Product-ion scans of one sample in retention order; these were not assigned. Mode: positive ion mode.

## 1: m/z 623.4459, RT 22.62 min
{"data": [[96.1144, 0.06], [109.1009, 0.05], [133.1021, 0.22], [135.0779, 0.09], [147.1140, 0.05], [171.1369, 0.07], [212.2400, 0.05], [257.1788, 0.09], [285.2202, 0.06], [286.2479, 0.07], [287.2086, 0.06], [303.2327, 1.00], [304.2323, 0.39], [605.4578, 0.19], [606.4703, 0.08], [607.5261, 0.05]]}

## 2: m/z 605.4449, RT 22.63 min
{"data": [[93.0711, 0.08], [95.0871, 0.03], [133.1003, 0.24], [153.1228, 0.05], [161.1279, 0.07], [171.1507, 0.04], [175.1501, 0.04], [195.1405, 0.04], [215.1828, 0.03], [227.2103, 0.03], [267.2246, 0.06], [285.2138, 0.05], [289.2330, 0.05], [290.2172, 0.03], [301.2130, 0.18], [302.2339, 0.04], [303.2313, 1.00], [303.3236, 0.05], [304.2381, 0.21], [305.2352, 0.04], [507.3791, 0.04], [575.9450, 0.03]]}

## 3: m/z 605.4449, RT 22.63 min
{"data": [[81.0665, 0.04], [93.0715, 0.05], [115.0791, 0.04], [119.0839, 0.05], [121.1033, 0.04], [133.1031, 0.13], [145.0985, 0.04], [147.1140, 0.08], [153.1272, 0.03], [161.1314, 0.04], [181.1196, 0.03], [189.1697, 0.04], [259.1814, 0.04], [267.2192, 0.03], [285.2176, 0.06], [287.2553, 0.05], [289.2127, 0.04], [301.2173, 0.16], [302.2208, 0.03], [303.2333, 1.00], [304.2326, 0.21], [587.4553, 0.04]]}

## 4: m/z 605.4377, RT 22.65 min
{"data": [[93.0665, 0.07], [131.0860, 0.06], [133.1017, 0.12], [145.1007, 0.04], [147.1156, 0.07], [153.1273, 0.05], [209.1532, 0.07], [257.1969, 0.03], [285.2213, 0.05], [289.2218, 0.05], [301.2150, 0.13], [302.2212, 0.05], [303.2319, 1.00], [304.2366, 0.15], [305.2237, 0.03], [315.2218, 0.03], [587.4636, 0.03]]}

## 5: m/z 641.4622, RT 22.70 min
{"data": [[133.1004, 0.10], [147.1120, 0.04], [257.1951, 0.05], [285.2344, 0.05], [301.2134, 0.21], [303.2299, 1.00], [304.2328, 0.21], [305.2802, 0.05], [319.2258, 0.04], [605.4513, 0.12], [605.5388, 0.08], [606.4510, 0.07]]}

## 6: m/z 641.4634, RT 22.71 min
{"data": [[93.0681, 0.03], [133.1015, 0.11], [147.1121, 0.05], [153.1269, 0.04], [195.1369, 0.04], [285.2132, 0.07], [301.2123, 0.09], [303.2316, 1.00], [304.2321, 0.35], [305.2444, 0.04], [605.4337, 0.13], [606.4522, 0.07]]}

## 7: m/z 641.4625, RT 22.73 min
{"data": [[133.1080, 0.06], [209.1542, 0.06], [285.2138, 0.04], [301.2106, 0.15], [302.2144, 0.04], [303.2313, 1.00], [304.2366, 0.29], [305.2490, 0.06], [321.2426, 0.08], [450.9146, 0.03], [605.4565, 0.13], [606.4034, 0.05], [606.4555, 0.06], [623.4495, 0.04]]}

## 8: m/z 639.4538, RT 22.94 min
{"data": [[95.0863, 0.04], [133.1023, 0.12], [153.1238, 0.05], [171.1364, 0.06], [247.1824, 0.04], [285.2207, 0.11], [300.2039, 0.05], [300.2668, 0.04], [301.2127, 0.16], [302.2457, 0.06], [303.2320, 1.00], [304.2358, 0.21], [317.2115, 0.05], [319.2205, 0.20], [603.4306, 0.04], [605.4337, 0.07], [621.4363, 0.04]]}

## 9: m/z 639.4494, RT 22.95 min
{"data": [[105.0740, 0.02], [115.0853, 0.02], [133.1024, 0.10], [147.1122, 0.03], [157.1119, 0.02], [171.1429, 0.03], [257.1874, 0.03], [285.2242, 0.03], [287.2260, 0.04], [299.1910, 0.04], [301.2170, 0.14], [302.2172, 0.05], [303.2307, 1.00], [304.2381, 0.29], [305.2370, 0.03], [317.1986, 0.03], [317.3735, 0.03], [319.2261, 0.13], [320.2231, 0.04], [603.4344, 0.03], [605.4617, 0.03]]}

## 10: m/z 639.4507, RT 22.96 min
{"data": [[95.0842, 0.02], [133.0992, 0.11], [147.1155, 0.03], [174.1308, 0.02], [209.1475, 0.02], [285.2235, 0.04], [301.2206, 0.11], [303.2324, 1.00], [304.2373, 0.16], [317.2122, 0.03], [319.2254, 0.20], [320.2309, 0.05], [605.4603, 0.03], [621.4532, 0.02]]}

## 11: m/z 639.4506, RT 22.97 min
{"data": [[133.1002, 0.12], [171.1388, 0.02], [209.1437, 0.04], [285.2249, 0.03], [301.2190, 0.11], [302.2165, 0.03], [303.2303, 1.00], [304.2357, 0.22], [305.2388, 0.03], [319.2252, 0.17], [320.2250, 0.05], [603.4366, 0.04], [604.4491, 0.03], [605.4490, 0.03]]}

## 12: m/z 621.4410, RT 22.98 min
{"data": [[91.0513, 0.06], [93.0753, 0.05], [119.0903, 0.07], [133.1012, 0.13], [134.1284, 0.06], [153.1339, 0.06], [161.1314, 0.06], [209.1466, 0.09], [285.2166, 0.10], [291.1934, 0.05], [301.2108, 0.22], [302.2192, 0.08], [303.2304, 1.00], [304.2377, 0.13], [304.3085, 0.06], [319.2205, 0.12], [603.4363, 0.11]]}

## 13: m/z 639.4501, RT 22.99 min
{"data": [[93.0686, 0.04], [133.1013, 0.10], [153.1247, 0.02], [209.1517, 0.02], [285.2215, 0.03], [301.2159, 0.13], [302.2242, 0.03], [303.2313, 1.00], [304.2369, 0.22], [305.2311, 0.04], [319.2289, 0.20], [320.2248, 0.05], [603.4236, 0.04]]}

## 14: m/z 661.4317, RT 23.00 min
{"data": [[659.4234, 0.04], [661.4385, 1.00]]}

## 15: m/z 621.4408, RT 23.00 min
{"data": [[93.0691, 0.10], [95.0838, 0.08], [107.0898, 0.07], [119.0851, 0.06], [133.0997, 0.16], [145.1115, 0.06], [161.1289, 0.06], [173.1644, 0.06], [189.1314, 0.06], [283.2159, 0.07], [301.2209, 0.11], [301.2910, 0.06], [302.2074, 0.07], [303.2312, 1.00], [304.2327, 0.20], [319.2258, 0.13], [319.2821, 0.08]]}

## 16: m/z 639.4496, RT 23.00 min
{"data": [[133.1026, 0.09], [147.1172, 0.02], [153.1252, 0.02], [171.1393, 0.02], [195.1345, 0.02], [257.1936, 0.02], [285.2192, 0.03], [301.2162, 0.12], [302.2146, 0.03], [303.2323, 1.00], [304.2358, 0.17], [319.2297, 0.14], [320.2309, 0.04], [603.4391, 0.05], [621.4631, 0.02]]}

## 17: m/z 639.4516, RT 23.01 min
{"data": [[133.1009, 0.11], [209.1565, 0.02], [257.1861, 0.02], [285.2198, 0.05], [301.2159, 0.14], [302.2336, 0.03], [303.2325, 1.00], [304.2369, 0.20], [319.2264, 0.19], [320.2294, 0.03], [603.4411, 0.03]]}

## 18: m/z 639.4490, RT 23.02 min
{"data": [[133.1018, 0.10], [134.1026, 0.02], [147.1145, 0.03], [171.1353, 0.04], [173.1334, 0.02], [209.1541, 0.02], [257.1873, 0.04], [285.2242, 0.03], [301.2168, 0.16], [302.2176, 0.05], [303.2311, 1.00], [304.2353, 0.20], [305.2438, 0.02], [319.2278, 0.17], [320.2277, 0.03], [603.4589, 0.04]]}

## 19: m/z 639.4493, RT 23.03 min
{"data": [[93.0689, 0.03], [95.0845, 0.02], [133.1021, 0.11], [171.1341, 0.02], [257.1847, 0.02], [285.2263, 0.03], [301.2162, 0.11], [302.2157, 0.02], [303.2319, 1.00], [304.2331, 0.21], [305.2401, 0.03], [319.2257, 0.20], [320.2299, 0.04], [603.4472, 0.03]]}

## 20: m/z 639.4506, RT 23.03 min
{"data": [[133.0998, 0.14], [147.1180, 0.02], [161.1338, 0.02], [171.1343, 0.04], [209.1525, 0.04], [285.2229, 0.04], [301.2169, 0.16], [302.2363, 0.02], [303.2318, 1.00], [304.2330, 0.21], [319.2273, 0.21], [320.2262, 0.05], [603.4279, 0.03]]}

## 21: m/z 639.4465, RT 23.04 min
{"data": [[133.1012, 0.08], [209.1541, 0.02], [285.2210, 0.04], [301.2142, 0.13], [302.2201, 0.02], [303.2314, 1.00], [304.2337, 0.20], [305.2425, 0.03], [317.2138, 0.02], [319.2249, 0.13], [320.2329, 0.05], [603.4650, 0.03], [621.4585, 0.02]]}

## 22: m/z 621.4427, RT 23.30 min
{"data": [[123.1143, 0.05], [131.0820, 0.07], [133.1008, 0.11], [161.1359, 0.10], [195.1436, 0.08], [257.1905, 0.06], [285.2259, 0.16], [299.1886, 0.06], [301.2149, 0.17], [302.2236, 0.10], [303.2326, 1.00], [304.2374, 0.30], [319.2261, 0.21], [603.4263, 0.06], [604.4467, 0.06]]}

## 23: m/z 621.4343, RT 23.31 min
{"data": [[133.1022, 0.19], [157.1455, 0.05], [187.1585, 0.05], [209.1516, 0.05], [285.2164, 0.11], [301.2172, 0.19], [302.2174, 0.05], [303.2335, 1.00], [304.2395, 0.27], [305.2306, 0.05], [319.2226, 0.19], [603.4353, 0.04], [603.4914, 0.06], [604.4295, 0.04], [604.5980, 0.04]]}

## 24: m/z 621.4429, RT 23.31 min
{"data": [[109.0982, 0.05], [131.0808, 0.03], [133.1013, 0.15], [161.1352, 0.06], [171.1381, 0.03], [285.2285, 0.05], [301.2191, 0.17], [301.2675, 0.07], [302.2227, 0.08], [303.2296, 1.00], [304.2336, 0.19], [305.2321, 0.05], [319.2281, 0.10], [320.2296, 0.04], [601.3958, 0.03], [604.3989, 0.05], [604.5103, 0.04]]}

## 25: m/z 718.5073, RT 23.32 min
{"data": [[289.2369, 0.05], [301.2101, 0.07], [301.2562, 0.05], [303.2303, 1.00], [304.2300, 0.16], [363.2672, 0.05], [605.4487, 0.14], [607.4463, 0.06], [666.6072, 0.04]]}

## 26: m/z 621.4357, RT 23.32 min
{"data": [[95.0813, 0.04], [125.1161, 0.05], [133.1017, 0.19], [161.1360, 0.06], [171.1489, 0.06], [285.2206, 0.04], [285.2629, 0.08], [301.2108, 0.18], [303.2316, 1.00], [304.2338, 0.31], [319.2346, 0.14], [320.2301, 0.05]]}

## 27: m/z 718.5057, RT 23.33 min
{"data": [[133.0998, 0.07], [285.2472, 0.04], [303.2325, 1.00], [304.2359, 0.31], [605.4730, 0.21], [605.6312, 0.06], [606.4550, 0.12], [665.4987, 0.05], [665.5480, 0.05]]}

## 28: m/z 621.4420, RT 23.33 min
{"data": [[95.0864, 0.07], [133.1015, 0.08], [147.1216, 0.05], [161.1301, 0.05], [207.1408, 0.05], [229.1941, 0.05], [285.2214, 0.05], [301.2137, 0.21], [302.2252, 0.06], [303.2288, 1.00], [304.2331, 0.17], [319.2209, 0.07], [343.3116, 0.04], [602.4055, 0.05]]}

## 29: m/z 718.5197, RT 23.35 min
{"data": [[81.0684, 0.04], [91.0506, 0.04], [107.0837, 0.04], [301.2153, 0.10], [303.2320, 1.00], [304.2330, 0.24], [315.2341, 0.04], [364.2950, 0.06], [605.4493, 0.18], [606.4460, 0.08], [606.5375, 0.06]]}

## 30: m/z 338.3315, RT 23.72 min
{"data": [[69.0697, 0.49], [71.0848, 0.35], [81.0695, 0.40], [83.0860, 0.95], [85.1004, 0.27], [86.0589, 0.20], [93.0698, 0.20], [95.0849, 0.34], [97.0645, 0.30], [97.1005, 1.00], [100.0761, 0.39], [107.0854, 0.26], [109.0997, 0.27], [111.0796, 0.30], [111.1165, 0.36], [114.0926, 0.24], [121.1011, 0.22], [125.1307, 0.17], [128.1067, 0.19], [135.1182, 0.26], [142.1222, 0.19], [149.1328, 0.21]]}

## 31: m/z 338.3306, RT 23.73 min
{"data": [[67.0526, 0.25], [69.0695, 1.00], [71.0858, 0.52], [81.0693, 0.37], [83.0863, 0.95], [85.1014, 0.44], [86.0604, 0.22], [93.0687, 0.19], [95.0864, 0.34], [97.0645, 0.28], [97.1017, 0.78], [100.0749, 0.52], [107.0846, 0.24], [109.1010, 0.31], [111.0813, 0.27], [111.1168, 0.47], [114.0916, 0.42], [121.0995, 0.32], [125.0947, 0.26], [128.1071, 0.27], [135.1159, 0.37], [142.1217, 0.21]]}

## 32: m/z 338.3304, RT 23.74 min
{"data": [[67.0543, 0.15], [69.0692, 0.85], [71.0853, 0.51], [81.0695, 0.55], [83.0849, 1.00], [85.1003, 0.32], [86.0601, 0.20], [93.0706, 0.20], [95.0850, 0.42], [97.0644, 0.23], [97.1008, 0.93], [100.0762, 0.42], [107.0858, 0.22], [109.1022, 0.30], [111.0795, 0.23], [111.1165, 0.39], [114.0929, 0.43], [121.1024, 0.24], [125.1325, 0.15], [128.1072, 0.25], [135.1181, 0.36], [149.1328, 0.20]]}

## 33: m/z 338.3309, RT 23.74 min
{"data": [[67.0534, 0.31], [69.0696, 0.89], [71.0851, 0.39], [72.0791, 0.19], [81.0697, 0.43], [83.0848, 1.00], [85.1013, 0.30], [86.0588, 0.36], [93.0691, 0.20], [95.0859, 0.40], [97.0640, 0.32], [97.1009, 0.89], [100.0756, 0.46], [109.1008, 0.26], [111.0806, 0.27], [111.1169, 0.45], [114.0911, 0.43], [121.1013, 0.41], [125.0973, 0.26], [128.1074, 0.27], [135.1156, 0.40], [149.1315, 0.25]]}

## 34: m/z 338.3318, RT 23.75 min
{"data": [[67.0534, 0.18], [69.0692, 0.75], [71.0861, 0.42], [81.0698, 0.40], [83.0851, 1.00], [85.0997, 0.43], [86.0612, 0.26], [93.0700, 0.22], [95.0863, 0.34], [97.0642, 0.31], [97.1017, 0.86], [100.0759, 0.43], [107.0859, 0.19], [109.1011, 0.35], [111.0802, 0.18], [111.1180, 0.35], [114.0910, 0.41], [121.1003, 0.35], [125.0955, 0.24], [128.1060, 0.23], [135.1186, 0.35], [149.1311, 0.23]]}

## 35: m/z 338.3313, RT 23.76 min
{"data": [[67.0544, 0.26], [69.0703, 0.84], [71.0849, 0.59], [81.0693, 0.60], [83.0852, 0.95], [85.1009, 0.44], [86.0605, 0.18], [93.0693, 0.21], [95.0849, 0.78], [97.0640, 0.38], [97.1008, 1.00], [100.0752, 0.35], [109.1005, 0.35], [111.0796, 0.46], [111.1155, 0.45], [114.0902, 0.46], [121.1004, 0.49], [125.0952, 0.20], [128.1083, 0.21], [135.1167, 0.28], [149.1323, 0.24], [163.1468, 0.22]]}

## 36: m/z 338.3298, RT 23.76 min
{"data": [[67.0545, 0.12], [69.0696, 0.71], [71.0846, 0.39], [81.0698, 0.36], [83.0847, 1.00], [85.1011, 0.22], [93.0696, 0.21], [95.0865, 0.30], [97.0670, 0.15], [97.1003, 0.67], [100.0759, 0.32], [107.0843, 0.19], [111.0820, 0.22], [111.1173, 0.29], [114.0929, 0.37], [121.1017, 0.36], [123.1182, 0.17], [125.0959, 0.14], [128.1073, 0.17], [135.1161, 0.28], [139.1121, 0.15], [149.1297, 0.18]]}

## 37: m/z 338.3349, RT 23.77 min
{"data": [[69.0695, 0.71], [71.0849, 0.37], [81.0686, 0.37], [83.0856, 1.00], [85.0999, 0.17], [86.0597, 0.18], [95.0863, 0.39], [97.0654, 0.26], [97.1017, 0.63], [100.0744, 0.38], [107.0858, 0.22], [109.1013, 0.20], [111.0811, 0.22], [111.1171, 0.43], [114.0908, 0.42], [121.0993, 0.21], [125.0951, 0.21], [128.1072, 0.16], [135.1160, 0.32], [139.1115, 0.17], [142.1202, 0.15], [149.1322, 0.19]]}

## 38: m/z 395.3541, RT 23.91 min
{"data": [[71.0852, 0.14], [81.0670, 0.13], [95.0845, 0.26], [97.1012, 0.14], [133.0729, 0.10], [133.1004, 0.18], [145.0987, 0.17], [147.1158, 0.18], [159.1155, 0.14], [171.1471, 0.20], [376.2634, 1.00], [377.2540, 0.64], [378.2629, 0.14], [395.3553, 0.21]]}

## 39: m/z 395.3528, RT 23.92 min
{"data": [[85.0994, 0.20], [95.0879, 0.15], [97.1021, 0.20], [105.0684, 0.13], [133.1017, 0.14], [147.1151, 0.18], [159.1152, 0.26], [173.1339, 0.13], [376.2607, 1.00], [377.2590, 0.97], [378.2704, 0.18]]}

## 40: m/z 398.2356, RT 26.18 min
{"data": [[398.2393, 1.00], [398.2933, 0.24]]}

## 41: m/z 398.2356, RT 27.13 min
{"data": [[398.2418, 1.00], [398.4046, 0.02]]}

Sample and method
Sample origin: Eremophila lanceolata
Mass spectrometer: micrOTOF-Q II
This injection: phylogenetic clade: h12; material: leaf extract; setting: eremean
Data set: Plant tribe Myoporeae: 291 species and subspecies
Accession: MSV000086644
